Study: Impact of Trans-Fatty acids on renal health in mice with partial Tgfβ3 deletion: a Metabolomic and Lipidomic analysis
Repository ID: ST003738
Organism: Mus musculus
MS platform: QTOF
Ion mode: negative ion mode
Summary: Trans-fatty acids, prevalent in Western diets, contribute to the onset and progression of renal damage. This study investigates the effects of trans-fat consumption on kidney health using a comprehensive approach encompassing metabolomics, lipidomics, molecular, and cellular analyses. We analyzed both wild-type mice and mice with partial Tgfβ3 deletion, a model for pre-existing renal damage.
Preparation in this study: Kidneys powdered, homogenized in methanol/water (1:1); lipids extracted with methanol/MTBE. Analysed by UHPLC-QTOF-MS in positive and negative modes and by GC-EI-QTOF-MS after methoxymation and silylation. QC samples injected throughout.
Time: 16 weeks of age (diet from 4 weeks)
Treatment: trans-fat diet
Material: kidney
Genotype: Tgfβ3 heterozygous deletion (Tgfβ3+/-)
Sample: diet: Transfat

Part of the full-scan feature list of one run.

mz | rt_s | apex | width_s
1022.931 | 2014 | 1.6e3 | 61
203.890 | 2014 | 1.5e3 | 12
540.975 | 2014 | 1.5e3 | 6
308.979 | 2014 | 1.4e3 | 12
193.857 | 2014 | 1.3e3 | 7
828.953 | 2014 | 1.3e3 | 17
270.867 | 2014 | 1.2e3 | 13
474.971 | 2014 | 1.2e3 | 14
393.173 | 2014 | 1.1e3 | 8
184.922 | 2014 | 1.1e3 | 17
107.907 | 2014 | 1.0e3 | 21
394.976 | 2015 | 3.8e3 | 8
790.957 | 2015 | 3.8e3 | 7
940.949 | 2015 | 3.6e3 | 7
407.824 | 2015 | 3.5e3 | 4
990.944 | 2015 | 3.3e3 | 9
240.855 | 2015 | 3.2e3 | 8
455.824 | 2015 | 3.1e3 | 4
690.965 | 2015 | 3.0e3 | 6
218.888 | 2015 | 2.8e3 | 11
296.990 | 2015 | 2.8e3 | 9
457.821 | 2015 | 2.7e3 | 4
95.953 | 2015 | 2.5e3 | 10
372.975 | 2015 | 2.5e3 | 7
122.895 | 2015 | 2.5e3 | 12
704.980 | 2015 | 2.4e3 | 7
804.973 | 2015 | 2.4e3 | 8
654.982 | 2015 | 2.3e3 | 7
500.976 | 2015 | 2.2e3 | 9
208.984 | 2015 | 2.2e3 | 14
628.965 | 2015 | 2.1e3 | 7
344.979 | 2015 | 2.1e3 | 13
972.934 | 2015 | 2.1e3 | 16
754.977 | 2015 | 2.1e3 | 10
557.814 | 2015 | 1.9e3 | 6
294.988 | 2015 | 1.9e3 | 9
604.986 | 2015 | 1.9e3 | 5
554.989 | 2015 | 1.8e3 | 5
401.876 | 2015 | 1.6e3 | 7
191.860 | 2015 | 1.6e3 | 7
219.846 | 2015 | 1.6e3 | 7
366.918 | 2015 | 1.5e3 | 6
778.955 | 2015 | 1.5e3 | 7
1090.937 | 2015 | 1.5e3 | 15
956.964 | 2015 | 1.4e3 | 507
128.900 | 2015 | 1.1e3 | 11
351.878 | 2015 | 1.1e3 | 4
368.978 | 2015 | 1.0e3 | 19
501.868 | 2015 | 1.0e3 | 8
168.865 | 2015 | 9.8e2 | 7
207.836 | 2016 | 3.6e3 | 9
218.986 | 2016 | 3.4e3 | 24
146.869 | 2016 | 3.3e3 | 8
166.833 | 2016 | 3.2e3 | 5
205.841 | 2016 | 2.9e3 | 9
94.981 | 2016 | 2.9e3 | 9
507.819 | 2016 | 2.7e3 | 5
187.862 | 2016 | 2.5e3 | 9
505.819 | 2016 | 2.4e3 | 4
178.834 | 2016 | 2.1e3 | 4
203.955 | 2016 | 1.9e3 | 7
139.007 | 2016 | 1.9e3 | 11
605.814 | 2016 | 1.8e3 | 5
247.878 | 2016 | 1.8e3 | 8
93.035 | 2016 | 1.8e3 | 10
189.859 | 2016 | 1.7e3 | 8
249.875 | 2016 | 1.4e3 | 7
219.884 | 2016 | 1.4e3 | 5
450.977 | 2016 | 1.4e3 | 10
234.975 | 2016 | 1.4e3 | 4
607.811 | 2016 | 1.3e3 | 4
473.283 | 2016 | 1.2e3 | 10
655.811 | 2016 | 1.2e3 | 4
209.834 | 2016 | 1.1e3 | 5
203.851 | 2016 | 9.6e2 | 4
702.964 | 2016 | 9.3e2 | 11
550.973 | 2017 | 3.4e3 | 16
293.900 | 2017 | 2.8e3 | 6
265.000 | 2017 | 2.8e3 | 11
166.866 | 2017 | 2.7e3 | 13
183.923 | 2017 | 2.7e3 | 17
367.919 | 2017 | 2.6e3 | 7
397.227 | 2017 | 2.4e3 | 12
904.966 | 2017 | 1.5e3 | 16
437.946 | 2017 | 1.3e3 | 8
142.876 | 2017 | 1.3e3 | 7
345.958 | 2017 | 1.2e3 | 20
441.253 | 2017 | 1.1e3 | 12
574.969 | 2017 | 1.1e3 | 217
123.902 | 2017 | 1.1e3 | 15
441.941 | 2017 | 1.1e3 | 6
117.933 | 2017 | 1.1e3 | 51
624.958 | 2017 | 1.0e3 | 13
263.888 | 2017 | 9.8e2 | 5
439.942 | 2017 | 9.7e2 | 4
802.958 | 2017 | 9.5e2 | 8
323.168 | 2017 | 9.0e2 | 9
700.962 | 2018 | 3.7e3 | 60
268.983 | 2018 | 2.7e3 | 20
337.206 | 2018 | 2.3e3 | 14
